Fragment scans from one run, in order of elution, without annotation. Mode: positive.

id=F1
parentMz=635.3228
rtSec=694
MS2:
635.323 -> 100.0
561.285 -> 12.8
461.231 -> 8.1
563.308 -> 5.5
460.225 -> 4.4
447.215 -> 4.0
562.289 -> 3.5
535.278 -> 3.4
533.251 -> 3.1
473.234 -> 2.1
445.205 -> 2.0
534.268 -> 1.9
433.232 -> 1.7
517.267 -> 1.6
//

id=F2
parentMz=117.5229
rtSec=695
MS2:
104.028 -> 100.0
102.954 -> 68.7
94.941 -> 62.5
115.960 -> 56.2
//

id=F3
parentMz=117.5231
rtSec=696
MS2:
76.933 -> 100.0
91.054 -> 100.0
75.055 -> 58.3
//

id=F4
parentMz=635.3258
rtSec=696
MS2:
635.326 -> 100.0
561.287 -> 14.0
562.291 -> 11.3
460.223 -> 10.6
459.235 -> 5.9
433.226 -> 5.6
616.473 -> 5.6
461.246 -> 5.5
563.300 -> 4.6
446.196 -> 4.4
607.289 -> 4.4
534.263 -> 4.1
449.237 -> 4.0
564.294 -> 3.8
//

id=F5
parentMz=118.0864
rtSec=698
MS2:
118.087 -> 100.0
76.934 -> 5.0
//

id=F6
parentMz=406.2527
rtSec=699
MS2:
394.746 -> 100.0
385.741 -> 85.6
395.246 -> 55.9
145.047 -> 39.6
395.744 -> 32.0
386.260 -> 22.5
386.740 -> 22.1
97.024 -> 20.3
127.038 -> 19.4
91.036 -> 18.9
228.052 -> 17.6
97.103 -> 16.7
392.217 -> 16.2
394.127 -> 14.4
//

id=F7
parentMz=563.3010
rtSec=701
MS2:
563.302 -> 100.0
435.258 -> 11.0
447.217 -> 10.1
436.259 -> 6.7
434.251 -> 6.4
433.213 -> 4.8
419.222 -> 4.5
535.309 -> 4.4
406.219 -> 4.3
405.209 -> 3.5
535.263 -> 3.1
462.231 -> 3.0
536.315 -> 3.0
536.256 -> 2.7
//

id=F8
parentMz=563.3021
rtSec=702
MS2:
563.305 -> 100.0
535.262 -> 20.1
560.525 -> 10.7
337.102 -> 8.9
448.220 -> 8.3
516.805 -> 7.2
433.192 -> 6.6
447.224 -> 6.6
539.513 -> 6.6
184.898 -> 6.4
489.255 -> 6.4
537.322 -> 6.0
395.090 -> 5.8
310.821 -> 5.6
//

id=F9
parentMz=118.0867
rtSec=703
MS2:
118.087 -> 100.0
94.941 -> 2.1
//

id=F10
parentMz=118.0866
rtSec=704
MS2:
118.086 -> 100.0
116.972 -> 52.7
117.959 -> 31.1
117.978 -> 14.8
//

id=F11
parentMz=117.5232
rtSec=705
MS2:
94.944 -> 100.0
76.931 -> 27.9
//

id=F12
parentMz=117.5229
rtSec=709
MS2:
74.940 -> 100.0
//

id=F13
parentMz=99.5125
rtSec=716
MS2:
98.003 -> 100.0
78.999 -> 63.3
88.003 -> 63.3
97.009 -> 48.3
89.005 -> 25.0
//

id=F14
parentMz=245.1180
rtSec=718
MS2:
245.120 -> 100.0
190.059 -> 24.2
189.055 -> 18.6
185.056 -> 13.1
238.884 -> 12.7
159.045 -> 11.9
162.904 -> 11.0
131.050 -> 10.2
210.110 -> 10.2
124.084 -> 9.7
204.996 -> 9.7
121.067 -> 9.3
229.045 -> 8.1
156.933 -> 7.2
//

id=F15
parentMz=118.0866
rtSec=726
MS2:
118.085 -> 100.0
116.972 -> 16.4
117.979 -> 15.3
117.961 -> 14.6
//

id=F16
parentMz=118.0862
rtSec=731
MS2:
118.087 -> 100.0
94.945 -> 5.6
//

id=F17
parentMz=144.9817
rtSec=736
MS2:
121.965 -> 100.0
144.981 -> 69.9
85.035 -> 16.7
131.942 -> 15.9
118.967 -> 11.2
116.986 -> 10.5
131.964 -> 10.1
132.964 -> 9.8
136.987 -> 9.1
123.963 -> 8.0
138.973 -> 6.9
117.979 -> 5.1
133.960 -> 5.1
//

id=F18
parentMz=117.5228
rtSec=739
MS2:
76.931 -> 100.0
102.941 -> 95.7
//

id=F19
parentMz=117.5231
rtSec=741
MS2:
77.935 -> 100.0
92.948 -> 87.5
76.931 -> 65.6
//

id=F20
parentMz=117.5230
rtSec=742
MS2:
93.954 -> 100.0
//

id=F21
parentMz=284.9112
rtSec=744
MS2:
261.896 -> 100.0
279.905 -> 83.6
228.893 -> 56.9
238.881 -> 53.0
233.897 -> 44.1
256.888 -> 39.1
210.884 -> 29.7
215.890 -> 29.7
192.874 -> 28.2
251.906 -> 23.3
203.885 -> 17.8
283.173 -> 17.8
263.891 -> 17.3
262.894 -> 15.8
//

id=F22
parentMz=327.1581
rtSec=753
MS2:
261.895 -> 100.0
279.905 -> 77.0
271.099 -> 41.7
116.971 -> 40.4
327.160 -> 38.3
233.902 -> 37.0
239.076 -> 32.8
228.898 -> 30.2
280.900 -> 28.9
297.117 -> 26.0
281.890 -> 25.1
284.906 -> 24.7
90.975 -> 23.4
158.962 -> 23.4
//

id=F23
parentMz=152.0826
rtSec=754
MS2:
109.077 -> 100.0
124.081 -> 80.0
83.059 -> 70.0
140.025 -> 65.0
111.064 -> 52.5
136.109 -> 50.0
//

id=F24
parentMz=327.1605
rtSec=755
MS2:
261.896 -> 100.0
327.164 -> 70.4
279.906 -> 33.9
158.963 -> 30.7
240.072 -> 25.7
263.895 -> 25.4
281.898 -> 22.9
239.068 -> 22.5
243.879 -> 20.0
235.892 -> 18.2
238.878 -> 18.2
233.896 -> 15.0
183.082 -> 14.6
285.093 -> 13.9
//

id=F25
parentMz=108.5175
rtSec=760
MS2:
108.514 -> 100.0
95.509 -> 36.4
99.512 -> 32.5
//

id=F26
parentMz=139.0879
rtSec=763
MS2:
116.970 -> 100.0
112.096 -> 92.6
96.082 -> 85.2
128.961 -> 63.0
121.099 -> 44.4
//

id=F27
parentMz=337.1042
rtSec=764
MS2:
337.105 -> 100.0
190.910 -> 13.5
296.346 -> 13.1
133.102 -> 12.2
276.137 -> 11.7
288.873 -> 11.7
331.212 -> 10.8
169.053 -> 10.4
222.009 -> 9.0
250.846 -> 8.6
254.884 -> 8.6
148.087 -> 8.1
312.907 -> 8.1
80.944 -> 7.7
//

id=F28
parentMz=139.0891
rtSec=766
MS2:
139.089 -> 100.0
134.982 -> 21.0
119.956 -> 18.9
97.074 -> 14.7
118.969 -> 12.6
84.082 -> 10.5
123.080 -> 9.1
//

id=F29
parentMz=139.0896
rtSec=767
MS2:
139.092 -> 100.0
116.975 -> 15.2
118.965 -> 14.6
123.069 -> 14.6
126.971 -> 12.4
99.087 -> 10.1
//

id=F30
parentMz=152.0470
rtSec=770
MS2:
152.048 -> 100.0
109.078 -> 26.9
116.973 -> 25.0
118.966 -> 22.1
124.084 -> 21.2
123.093 -> 20.2
//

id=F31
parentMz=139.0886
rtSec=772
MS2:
80.943 -> 100.0
116.971 -> 98.4
96.081 -> 75.0
103.087 -> 60.0
139.089 -> 56.7
121.057 -> 48.3
98.061 -> 40.0
123.054 -> 40.0
97.989 -> 38.3
119.953 -> 38.3
81.065 -> 35.0
//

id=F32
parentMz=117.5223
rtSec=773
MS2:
107.024 -> 100.0
76.922 -> 66.7
//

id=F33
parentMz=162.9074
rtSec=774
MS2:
147.976 -> 100.0
117.976 -> 77.8
134.066 -> 77.8
108.092 -> 69.4
82.064 -> 66.6
121.081 -> 61.1
135.079 -> 61.1
122.077 -> 55.6
147.047 -> 50.0
//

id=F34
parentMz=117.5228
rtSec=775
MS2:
98.006 -> 100.0
//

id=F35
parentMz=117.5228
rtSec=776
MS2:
115.962 -> 100.0
94.943 -> 70.8
//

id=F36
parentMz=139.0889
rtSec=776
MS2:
139.090 -> 100.0
97.073 -> 21.7
99.090 -> 20.2
84.045 -> 15.5
126.972 -> 15.5
116.964 -> 13.2
//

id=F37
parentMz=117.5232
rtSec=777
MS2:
97.009 -> 100.0
92.950 -> 96.1
//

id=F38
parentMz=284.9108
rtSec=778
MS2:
261.896 -> 100.0
233.898 -> 30.0
279.909 -> 26.9
262.897 -> 24.4
243.888 -> 22.2
228.893 -> 14.7
256.889 -> 13.7
251.916 -> 13.1
263.896 -> 12.2
218.914 -> 11.2
283.276 -> 10.6
230.874 -> 10.0
257.900 -> 9.4
115.964 -> 8.4
//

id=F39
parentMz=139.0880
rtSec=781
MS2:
139.091 -> 100.0
80.948 -> 58.6
116.972 -> 43.1
132.116 -> 23.3
99.083 -> 17.2
118.881 -> 15.5
98.071 -> 14.7
//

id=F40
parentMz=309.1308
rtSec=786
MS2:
309.130 -> 100.0
222.103 -> 19.8
82.944 -> 15.2
266.998 -> 14.4
199.876 -> 13.6
262.890 -> 13.6
296.102 -> 12.8
80.944 -> 11.9
288.011 -> 11.5
98.096 -> 9.5
217.199 -> 8.2
210.870 -> 7.8
279.293 -> 7.8
239.918 -> 7.0
//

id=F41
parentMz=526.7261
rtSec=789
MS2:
190.903 -> 100.0
190.878 -> 17.3
190.970 -> 14.7
192.899 -> 12.1
208.909 -> 11.3
354.351 -> 11.3
268.953 -> 10.8
303.843 -> 10.8
334.276 -> 10.0
281.077 -> 9.5
313.289 -> 9.5
444.752 -> 9.5
300.879 -> 9.1
250.246 -> 8.7
//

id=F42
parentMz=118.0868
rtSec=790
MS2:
118.087 -> 100.0
94.937 -> 7.3
//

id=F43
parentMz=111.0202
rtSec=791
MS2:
97.009 -> 100.0
106.015 -> 73.5
88.005 -> 47.5
111.021 -> 30.7
107.013 -> 23.2
109.016 -> 11.8
78.996 -> 9.2
89.005 -> 9.0
99.050 -> 8.3
100.018 -> 8.0
87.990 -> 6.9
92.998 -> 6.9
//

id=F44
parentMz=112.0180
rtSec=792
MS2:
97.009 -> 100.0
106.014 -> 57.8
98.007 -> 42.5
107.013 -> 29.1
88.003 -> 18.7
110.016 -> 18.5
89.002 -> 16.3
109.018 -> 13.2
102.015 -> 7.4
78.998 -> 7.0
83.997 -> 6.8
108.010 -> 6.8
100.011 -> 6.6
79.996 -> 5.1
//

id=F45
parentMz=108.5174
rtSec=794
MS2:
108.519 -> 100.0
97.011 -> 74.5
99.511 -> 54.9
//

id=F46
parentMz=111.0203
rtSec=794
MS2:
97.010 -> 100.0
106.014 -> 92.2
88.005 -> 59.3
98.010 -> 26.8
109.021 -> 17.7
107.012 -> 16.9
105.004 -> 12.8
94.000 -> 11.9
100.004 -> 11.9
101.012 -> 8.6
//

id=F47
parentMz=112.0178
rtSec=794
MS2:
97.009 -> 100.0
106.015 -> 70.3
98.008 -> 43.8
109.020 -> 33.9
88.005 -> 18.3
110.016 -> 17.5
107.012 -> 17.2
78.999 -> 12.2
100.014 -> 12.1
101.011 -> 7.1
97.099 -> 6.5
87.992 -> 6.3
91.011 -> 6.2
108.010 -> 6.0
//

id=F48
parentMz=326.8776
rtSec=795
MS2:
158.960 -> 100.0
261.897 -> 80.0
263.893 -> 74.4
281.901 -> 52.0
280.907 -> 48.0
297.111 -> 48.0
233.899 -> 41.6
243.891 -> 38.4
235.893 -> 36.8
284.911 -> 35.2
90.975 -> 34.4
175.115 -> 28.8
279.912 -> 28.8
325.168 -> 28.8
//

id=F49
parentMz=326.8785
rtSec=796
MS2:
261.893 -> 100.0
279.908 -> 99.2
158.965 -> 56.0
228.899 -> 41.5
263.891 -> 27.8
239.068 -> 26.1
242.873 -> 23.7
286.904 -> 21.2
262.898 -> 20.8
241.047 -> 19.9
284.913 -> 19.9
217.889 -> 17.8
271.093 -> 17.8
210.883 -> 17.4
//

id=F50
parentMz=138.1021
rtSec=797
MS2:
116.991 -> 100.0
121.078 -> 100.0
82.062 -> 88.5
119.947 -> 88.5
80.948 -> 57.7
//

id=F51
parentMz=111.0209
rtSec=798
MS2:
97.009 -> 100.0
106.014 -> 47.6
109.019 -> 32.1
98.005 -> 28.2
88.005 -> 20.8
111.019 -> 12.7
99.002 -> 11.0
107.017 -> 7.9
108.012 -> 7.9
87.090 -> 7.4
88.999 -> 6.7
100.014 -> 6.5
78.998 -> 6.0
97.879 -> 4.8
//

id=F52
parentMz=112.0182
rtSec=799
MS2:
97.009 -> 100.0
88.004 -> 54.8
106.014 -> 52.4
98.008 -> 36.5
107.013 -> 34.3
89.000 -> 14.0
109.021 -> 12.2
110.017 -> 10.5
100.015 -> 8.3
112.016 -> 7.0
101.948 -> 6.3
97.896 -> 5.7
101.012 -> 5.5
108.011 -> 5.2
//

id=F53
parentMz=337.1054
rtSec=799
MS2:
337.104 -> 100.0
107.967 -> 11.9
184.893 -> 10.5
151.078 -> 7.8
289.885 -> 7.3
90.937 -> 6.8
82.945 -> 6.5
144.040 -> 6.5
311.881 -> 6.5
168.940 -> 4.9
237.191 -> 4.9
294.941 -> 4.9
335.189 -> 4.6
//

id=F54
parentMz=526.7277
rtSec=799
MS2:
190.901 -> 100.0
345.847 -> 16.5
80.948 -> 16.1
208.915 -> 13.4
253.999 -> 11.8
319.155 -> 11.8
162.908 -> 11.4
283.178 -> 11.4
403.855 -> 11.4
139.051 -> 11.0
302.788 -> 11.0
191.893 -> 10.6
133.975 -> 10.2
406.801 -> 10.2
//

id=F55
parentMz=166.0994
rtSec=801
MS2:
166.098 -> 100.0
124.084 -> 20.5
125.079 -> 18.5
80.949 -> 17.1
145.004 -> 16.1
149.074 -> 15.1
150.092 -> 12.1
126.052 -> 11.7
126.083 -> 10.4
124.061 -> 9.7
123.092 -> 9.1
124.039 -> 6.7
83.058 -> 6.4
//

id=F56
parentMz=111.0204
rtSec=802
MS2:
97.010 -> 100.0
88.004 -> 59.0
106.015 -> 42.7
109.019 -> 26.5
98.005 -> 24.1
91.005 -> 6.0
100.017 -> 5.8
87.004 -> 5.3
79.000 -> 4.5
//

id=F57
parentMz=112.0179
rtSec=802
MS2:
97.010 -> 100.0
88.005 -> 48.9
106.015 -> 42.2
98.007 -> 41.9
107.013 -> 15.6
100.014 -> 14.8
109.017 -> 14.5
89.001 -> 11.4
101.009 -> 11.2
78.999 -> 6.3
110.012 -> 6.2
99.010 -> 6.0
108.997 -> 6.0
99.094 -> 5.2
//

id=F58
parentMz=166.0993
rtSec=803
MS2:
166.098 -> 100.0
124.079 -> 12.0
125.087 -> 10.9
148.094 -> 8.7
108.082 -> 8.3
150.077 -> 8.0
123.087 -> 7.3
121.977 -> 7.1
149.068 -> 7.1
123.073 -> 6.1
149.088 -> 6.1
125.043 -> 5.4
80.947 -> 4.7
86.060 -> 4.5
//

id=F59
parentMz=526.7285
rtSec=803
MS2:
190.906 -> 100.0
208.913 -> 27.5
190.876 -> 14.4
478.103 -> 13.7
507.913 -> 13.4
158.966 -> 12.8
226.893 -> 12.1
358.888 -> 10.9
129.988 -> 9.3
255.881 -> 9.3
281.062 -> 8.9
496.834 -> 8.9
191.901 -> 8.6
167.127 -> 8.3
//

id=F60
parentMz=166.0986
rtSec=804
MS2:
166.101 -> 100.0
124.086 -> 49.7
83.057 -> 32.3
84.045 -> 22.8
152.024 -> 20.4
125.085 -> 16.2
126.067 -> 15.0
108.047 -> 14.4
163.084 -> 12.6
//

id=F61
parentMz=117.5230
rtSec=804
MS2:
92.947 -> 100.0
76.934 -> 83.3
//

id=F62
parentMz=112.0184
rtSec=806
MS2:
97.009 -> 100.0
98.007 -> 53.0
106.015 -> 51.2
88.004 -> 42.8
107.013 -> 40.5
109.021 -> 15.1
110.013 -> 12.6
90.002 -> 9.8
91.008 -> 5.0
100.011 -> 5.0
//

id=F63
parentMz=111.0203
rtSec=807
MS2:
97.009 -> 100.0
88.004 -> 95.2
107.012 -> 30.3
106.015 -> 27.9
109.020 -> 23.4
100.011 -> 20.0
105.999 -> 12.4
79.001 -> 11.4
97.044 -> 8.6
98.006 -> 8.6
89.002 -> 6.5
//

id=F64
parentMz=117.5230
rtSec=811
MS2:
115.970 -> 100.0
94.944 -> 43.5
76.931 -> 32.6
//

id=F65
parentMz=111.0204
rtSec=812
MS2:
97.010 -> 100.0
106.015 -> 46.0
88.005 -> 29.2
109.020 -> 24.6
98.005 -> 18.4
107.012 -> 11.0
111.021 -> 10.7
100.008 -> 7.7
78.999 -> 5.0
109.002 -> 4.4
//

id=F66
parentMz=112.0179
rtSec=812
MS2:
97.008 -> 100.0
106.015 -> 86.9
98.007 -> 55.9
88.004 -> 53.2
89.002 -> 35.7
100.013 -> 26.8
107.014 -> 26.6
109.018 -> 14.6
96.892 -> 8.9
110.015 -> 8.9
97.992 -> 8.4
104.877 -> 8.2
92.952 -> 8.0
100.995 -> 8.0
//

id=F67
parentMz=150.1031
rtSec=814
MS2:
150.101 -> 100.0
80.947 -> 36.1
133.080 -> 8.7
109.077 -> 8.2
122.073 -> 7.0
124.087 -> 6.8
105.034 -> 6.5
83.063 -> 6.2
110.088 -> 5.9
108.049 -> 5.1
//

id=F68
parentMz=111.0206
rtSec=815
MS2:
97.009 -> 100.0
88.003 -> 41.2
106.014 -> 39.2
109.018 -> 21.6
98.007 -> 20.6
100.016 -> 19.3
107.012 -> 10.8
103.011 -> 10.5
96.980 -> 4.4
//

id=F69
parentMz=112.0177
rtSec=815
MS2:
97.010 -> 100.0
106.016 -> 81.9
107.011 -> 50.1
88.005 -> 43.4
98.006 -> 37.0
89.002 -> 29.1
100.017 -> 24.2
109.017 -> 24.2
101.010 -> 14.7
97.060 -> 10.1
110.016 -> 10.1
84.945 -> 8.3
91.982 -> 8.0
87.987 -> 7.6
//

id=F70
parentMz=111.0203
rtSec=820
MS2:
97.010 -> 100.0
106.014 -> 52.1
109.021 -> 29.4
100.014 -> 28.1
107.013 -> 21.5
111.022 -> 21.5
98.006 -> 18.2
88.005 -> 17.8
102.079 -> 16.2
//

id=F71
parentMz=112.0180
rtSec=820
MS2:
97.009 -> 100.0
106.015 -> 64.9
98.007 -> 62.5
88.002 -> 33.9
109.019 -> 26.6
89.001 -> 21.6
107.013 -> 19.0
79.001 -> 12.6
105.997 -> 11.4
110.016 -> 8.2
100.010 -> 7.9
92.903 -> 5.3
//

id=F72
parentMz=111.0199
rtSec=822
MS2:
106.015 -> 100.0
97.010 -> 87.5
98.008 -> 28.3
88.005 -> 24.7
100.012 -> 19.5
78.999 -> 15.3
107.014 -> 8.3
102.076 -> 8.0
109.011 -> 8.0
89.005 -> 6.8
107.927 -> 6.0
108.971 -> 4.4
//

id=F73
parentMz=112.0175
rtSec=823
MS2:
97.010 -> 100.0
106.016 -> 87.8
88.004 -> 72.0
107.013 -> 39.5
89.002 -> 38.0
98.005 -> 34.3
109.019 -> 25.8
110.015 -> 23.2
78.993 -> 13.6
101.011 -> 9.6
100.012 -> 8.9
//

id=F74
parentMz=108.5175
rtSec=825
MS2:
88.001 -> 100.0
//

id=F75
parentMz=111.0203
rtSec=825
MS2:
97.010 -> 100.0
106.014 -> 53.6
88.005 -> 40.3
89.008 -> 27.5
98.009 -> 27.5
111.018 -> 27.5
101.009 -> 14.2
109.020 -> 13.3
83.997 -> 12.3
107.015 -> 11.8
106.126 -> 7.6
//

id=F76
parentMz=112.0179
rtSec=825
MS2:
97.009 -> 100.0
106.014 -> 49.9
88.004 -> 33.9
98.007 -> 19.0
107.011 -> 14.1
110.014 -> 11.9
89.003 -> 10.6
79.998 -> 7.1
100.996 -> 6.3
96.856 -> 6.0
109.022 -> 6.0
109.861 -> 4.8
//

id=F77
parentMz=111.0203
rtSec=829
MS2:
88.004 -> 100.0
106.016 -> 85.5
97.009 -> 73.3
98.007 -> 35.2
111.017 -> 25.9
109.019 -> 21.5
107.012 -> 18.2
96.941 -> 15.0
109.076 -> 13.0
88.998 -> 11.7
88.121 -> 7.3
76.032 -> 6.9
//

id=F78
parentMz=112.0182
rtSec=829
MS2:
97.010 -> 100.0
106.015 -> 82.8
98.007 -> 75.3
88.004 -> 33.8
107.015 -> 19.5
100.012 -> 15.3
105.865 -> 11.0
89.000 -> 10.7
90.004 -> 9.1
94.065 -> 7.5
//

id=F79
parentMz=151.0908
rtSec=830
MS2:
151.089 -> 100.0
82.944 -> 21.7
133.076 -> 21.7
107.059 -> 16.9
83.062 -> 15.7
117.059 -> 15.1
//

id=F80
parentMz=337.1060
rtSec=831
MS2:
337.102 -> 100.0
184.890 -> 15.2
262.841 -> 12.4
289.896 -> 10.5
299.097 -> 10.2
192.095 -> 9.2
335.212 -> 8.9
90.971 -> 8.3
321.051 -> 7.6
82.942 -> 7.3
256.115 -> 7.3
259.063 -> 7.0
282.105 -> 6.7
168.082 -> 6.3
//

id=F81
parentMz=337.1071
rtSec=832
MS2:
337.105 -> 100.0
82.945 -> 18.3
162.818 -> 18.0
158.965 -> 12.1
335.221 -> 10.9
279.167 -> 9.5
180.867 -> 8.3
90.974 -> 7.1
267.104 -> 7.1
137.118 -> 6.2
324.251 -> 6.2
177.876 -> 5.3
293.334 -> 5.3
144.000 -> 5.0
//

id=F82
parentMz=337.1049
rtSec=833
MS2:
337.104 -> 100.0
190.897 -> 12.5
162.972 -> 10.5
190.967 -> 10.5
321.828 -> 9.8
318.097 -> 9.4
330.964 -> 9.0
158.963 -> 8.6
208.974 -> 8.2
206.988 -> 7.8
278.944 -> 7.8
191.144 -> 7.4
280.060 -> 7.0
154.895 -> 6.6
//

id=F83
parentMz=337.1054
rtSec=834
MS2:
337.103 -> 100.0
190.897 -> 14.2
82.946 -> 12.2
187.123 -> 10.8
273.203 -> 7.4
98.915 -> 6.5
268.229 -> 6.5
125.132 -> 6.2
275.161 -> 6.2
295.117 -> 6.2
165.923 -> 5.4
269.082 -> 5.4
203.894 -> 5.1
299.119 -> 4.5
//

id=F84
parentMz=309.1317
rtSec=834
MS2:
309.129 -> 100.0
90.977 -> 14.5
158.921 -> 12.3
307.224 -> 10.5
267.098 -> 9.5
82.939 -> 8.6
193.112 -> 8.6
106.949 -> 8.3
164.917 -> 7.4
80.948 -> 7.1
240.973 -> 6.8
282.848 -> 6.2
144.050 -> 5.8
258.915 -> 5.2
//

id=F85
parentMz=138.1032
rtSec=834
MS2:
138.104 -> 100.0
118.976 -> 10.4
122.071 -> 8.8
115.962 -> 6.8
96.080 -> 4.6
97.076 -> 4.6
//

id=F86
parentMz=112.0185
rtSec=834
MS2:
97.010 -> 100.0
106.015 -> 59.5
109.019 -> 31.4
88.004 -> 28.3
107.012 -> 22.9
100.014 -> 21.6
98.009 -> 14.8
89.001 -> 8.6
102.958 -> 7.8
93.124 -> 7.0
89.999 -> 6.8
110.014 -> 6.8
89.025 -> 6.5
108.924 -> 6.0
//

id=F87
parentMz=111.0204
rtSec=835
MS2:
97.008 -> 100.0
109.020 -> 87.1
88.005 -> 51.2
106.013 -> 50.2
111.021 -> 23.9
95.059 -> 15.3
89.002 -> 14.4
88.987 -> 13.4
98.008 -> 12.0
83.986 -> 11.5
100.009 -> 6.2
//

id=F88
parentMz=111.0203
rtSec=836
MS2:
97.009 -> 100.0
106.014 -> 47.1
88.004 -> 31.9
111.020 -> 30.3
109.013 -> 24.8
100.007 -> 14.3
105.996 -> 13.9
83.993 -> 11.8
101.009 -> 10.9
99.006 -> 10.1
//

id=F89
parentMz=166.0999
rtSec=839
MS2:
166.099 -> 100.0
124.084 -> 26.5
125.083 -> 25.9
148.091 -> 25.9
80.944 -> 12.1
82.944 -> 10.9
126.114 -> 10.5
126.091 -> 7.3
136.088 -> 6.7
83.059 -> 6.4
123.082 -> 6.4
125.104 -> 6.4
//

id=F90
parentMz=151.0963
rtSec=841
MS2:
124.086 -> 100.0
121.080 -> 76.8
110.064 -> 44.2
82.936 -> 39.5
110.081 -> 25.6
//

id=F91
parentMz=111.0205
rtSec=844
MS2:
97.010 -> 100.0
106.015 -> 77.8
111.020 -> 49.3
100.012 -> 30.3
109.020 -> 27.6
98.010 -> 26.2
88.005 -> 16.7
93.038 -> 12.2
106.132 -> 11.3
89.002 -> 9.5
75.107 -> 7.2
104.850 -> 6.8
//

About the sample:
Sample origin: Citrus sinensis
Acquired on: maXis 4G
Preparation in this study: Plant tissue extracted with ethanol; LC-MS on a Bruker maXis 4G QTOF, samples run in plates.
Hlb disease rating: 3.5
Health: Sick
Material: Budwood
Genotype: rootstock: Sour Orange
Strain: Parson Brown
Dataset: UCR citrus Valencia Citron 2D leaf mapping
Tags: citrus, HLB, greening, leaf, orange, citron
